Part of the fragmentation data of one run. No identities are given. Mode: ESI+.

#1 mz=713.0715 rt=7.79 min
- tall, above 40% of base peak: 346.990, 423.048
- medium, 10-40%: 231.006, 249.013, 267.028, 328.977, 335.063, 337.039, 365.006, 405.041, 424.057, 521.029
- short, below 10%: 187.005, 317.052

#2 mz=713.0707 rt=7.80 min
- tall, above 40% of base peak: 346.995, 423.048
- medium, 10-40%: 249.019, 267.032, 285.044, 317.048, 319.026, 328.985, 349.001, 361.040, 405.034, 406.044, 424.057, 521.016

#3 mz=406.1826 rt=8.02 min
- tall, above 40% of base peak: 215.036
- medium, 10-40%: 130.061, 148.073, 168.082, 214.088, 260.101, 277.131
- short, below 10%: 102.062, 112.059, 149.077, 196.075, 229.050, 241.103, 242.088

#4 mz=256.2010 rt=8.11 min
- tall, above 40% of base peak: 169.147, 197.147
- medium, 10-40%: 124.125, 152.122, 195.131, 239.173
- short, below 10%: 116.083, 124.011, 127.101, 167.135, 179.135, 179.915, 196.128, 198.152

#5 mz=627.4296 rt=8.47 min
- tall, above 40% of base peak: 183.166, 197.146, 211.163, 217.139, 312.219, 318.196, 411.300, 627.426
- medium, 10-40%: 129.115, 155.098, 169.149, 294.206, 528.353, 624.092

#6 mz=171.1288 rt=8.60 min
- tall, above 40% of base peak: 169.091
- medium, 10-40%: 168.082
- short, below 10%: 98.105, 98.131, 100.081, 113.044, 115.065, 116.060, 128.078, 134.077, 142.081, 148.989, 158.095, 169.162

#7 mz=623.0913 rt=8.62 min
- tall, above 40% of base peak: 540.056, 623.091
- medium, 10-40%: 394.007, 414.014, 416.011, 456.030, 476.040, 478.035, 541.058, 558.069
- short, below 10%: 289.968, 329.989, 331.984, 351.994

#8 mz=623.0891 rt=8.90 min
- tall, above 40% of base peak: 540.056, 623.088
- medium, 10-40%: 331.985, 394.009, 414.017, 416.010, 456.028, 476.038, 478.033, 541.060, 558.070
- short, below 10%: 291.965, 329.991, 351.994

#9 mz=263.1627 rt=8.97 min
- tall, above 40% of base peak: 136.088, 190.141
- medium, 10-40%: 107.058, 119.060, 121.078, 147.095, 157.087, 157.114, 175.104, 191.148
- short, below 10%: 108.064, 111.058, 112.085, 235.162

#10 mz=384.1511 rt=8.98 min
- tall, above 40% of base peak: 252.094
- medium, 10-40%: 162.095, 206.087, 234.085, 253.100
- short, below 10%: 136.074, 188.073, 192.072, 202.113, 216.079, 250.242, 268.245, 308.147, 369.309

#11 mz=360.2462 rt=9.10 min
- tall, above 40% of base peak: 201.141
- medium, 10-40%: 155.133, 184.112, 202.145
- short, below 10%: 132.108, 142.106, 147.088, 167.095, 183.126, 185.118, 229.146, 233.144, 244.147, 272.126

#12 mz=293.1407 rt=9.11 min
- tall, above 40% of base peak: 136.088
- medium, 10-40%: 119.060, 123.055, 146.110, 160.062, 165.070
- short, below 10%: 130.094, 141.129, 143.104, 162.113, 166.072, 182.098, 202.101, 211.164

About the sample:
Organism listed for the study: Colostethus panamansis
MS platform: maXis
Sample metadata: extract: ethyl acetate; medium: R2A broth; setting: dorsal skin
Title: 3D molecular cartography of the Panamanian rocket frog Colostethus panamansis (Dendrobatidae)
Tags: Colostethus panamansis, 3D molecular cartography, skin-associated bacteria
Accession: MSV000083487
